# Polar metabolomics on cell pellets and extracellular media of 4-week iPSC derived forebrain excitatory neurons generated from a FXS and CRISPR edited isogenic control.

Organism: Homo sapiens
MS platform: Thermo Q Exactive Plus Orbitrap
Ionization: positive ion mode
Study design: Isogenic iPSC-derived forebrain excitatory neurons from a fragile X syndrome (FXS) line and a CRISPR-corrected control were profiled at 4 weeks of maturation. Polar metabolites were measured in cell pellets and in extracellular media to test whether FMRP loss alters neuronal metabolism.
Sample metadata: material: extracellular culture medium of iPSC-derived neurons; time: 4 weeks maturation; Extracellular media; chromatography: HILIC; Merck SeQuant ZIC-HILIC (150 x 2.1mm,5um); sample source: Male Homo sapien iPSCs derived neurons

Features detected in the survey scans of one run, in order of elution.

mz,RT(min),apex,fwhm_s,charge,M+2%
183.965,10.93,3.6e5,22,-,-
284.870,10.93,9.3e4,10,-,-
110.097,10.93,4.2e4,14,-,-
198.944,10.93,4.0e4,16,-,-
168.123,10.93,3.9e4,9,-,-
234.149,10.93,3.8e4,7,-,-
164.921,10.96,4.1e5,12,-,-
224.979,10.96,1.4e5,12,-,-
223.945,10.96,8.6e4,9,-,-
106.053,10.96,5.8e4,101,-,-
205.947,10.96,4.5e4,9,-,-
180.894,10.98,9.1e4,12,-,-
157.074,10.98,8.7e4,36,-,-
262.897,10.98,8.6e4,9,-,-
204.913,10.98,7.8e4,13,-,-
162.097,10.98,7.1e4,38,-,-
284.879,10.98,5.7e4,10,-,-
215.158,10.98,5.0e4,81,-,-
297.242,10.98,4.3e4,40,-,-
326.280,10.98,3.5e4,12,-,-
251.096,11.00,3.2e4,12,-,-
236.998,11.03,1.8e5,12,-,-
188.176,11.03,7.0e4,29,-,-
278.012,11.03,5.2e4,10,-,-
256.030,11.03,4.5e4,9,-,-
178.086,11.03,3.3e4,16,-,-
297.057,11.05,6.9e4,13,-,-
167.107,11.05,6.2e4,139,-,-
114.105,11.05,3.9e4,17,-,-
223.169,11.08,5.5e4,62,-,-
235.180,11.08,4.1e4,12,-,-
254.175,11.08,3.4e4,19,-,-
203.007,11.10,2.3e5,87,-,-
280.984,11.10,6.1e4,85,-,-
216.124,11.10,4.3e4,12,-,-
279.101,11.10,4.2e4,17,-,-
244.033,11.10,4.1e4,27,-,-
167.118,11.10,3.8e4,7,-,-
218.984,11.12,1.1e5,85,-,-
188.093,11.12,7.4e4,56,-,-
237.164,11.12,5.2e4,36,-,-
157.989,11.12,3.9e4,32,-,-
225.196,11.12,3.4e4,13,-,-
150.103,11.15,1.2e5,27,-,-
201.160,11.15,4.9e4,25,-,-
113.046,11.15,4.7e4,30,-,-
238.180,11.15,4.2e4,51,-,-
147.076,11.17,8.4e5,6,-,-
162.113,11.17,8.1e5,7,-,-
186.113,11.17,8.1e5,6,-,-
127.087,11.17,7.5e5,272,1,-
120.066,11.17,7.4e5,6,-,-
132.077,11.17,6.2e5,6,-,-
170.081,11.17,5.9e5,10,-,-
130.050,11.17,5.7e5,6,-,-
172.097,11.17,4.9e5,6,-,-
224.113,11.17,4.4e5,6,-,-
102.067,11.17,4.2e5,6,-,-
117.066,11.17,3.7e5,6,-,-
154.098,11.17,3.6e5,12,-,-
155.154,11.17,3.2e5,7,-,-
156.991,11.17,2.6e5,6,-,-
132.066,11.17,2.6e5,6,-,-
167.093,11.17,2.5e5,9,-,-
266.115,11.17,2.3e5,22,-,-
131.082,11.17,2.1e5,6,-,-
99.067,11.17,2.0e5,13,-,-
87.056,11.17,2.0e5,26,-,-
170.092,11.17,1.9e5,6,-,-
120.102,11.17,1.9e5,7,-,-
101.108,11.17,1.8e5,6,-,-
155.093,11.17,1.8e5,6,-,-
153.077,11.17,1.7e5,9,-,-
144.077,11.17,1.6e5,6,-,-
168.113,11.17,1.6e5,7,-,-
126.103,11.17,1.6e5,9,-,-
141.077,11.17,1.6e5,7,-,-
181.109,11.17,1.3e5,14,-,-
158.093,11.17,1.2e5,7,-,-
202.108,11.17,1.2e5,14,-,-
165.114,11.17,1.1e5,9,-,-
142.061,11.17,1.0e5,10,-,-
127.062,11.17,1.0e5,20,-,-
187.108,11.17,9.5e4,175,-,-
178.098,11.17,9.4e4,66,-,-
161.092,11.17,9.3e4,55,-,-
174.113,11.17,8.9e4,39,-,-
135.067,11.17,8.7e4,30,-,-
126.078,11.17,8.6e4,48,-,-
191.093,11.17,8.6e4,39,-,-
183.113,11.17,8.2e4,23,-,-
400.244,11.17,7.5e4,101,-,-
139.062,11.17,7.2e4,22,-,-
272.186,11.17,7.2e4,28,-,-
205.108,11.17,7.2e4,33,-,-
180.113,11.17,7.1e4,16,-,-
226.904,11.17,7.1e4,35,-,-
197.129,11.17,6.2e4,35,-,-
178.108,11.17,6.2e4,35,-,-
214.099,11.17,6.1e4,16,-,-
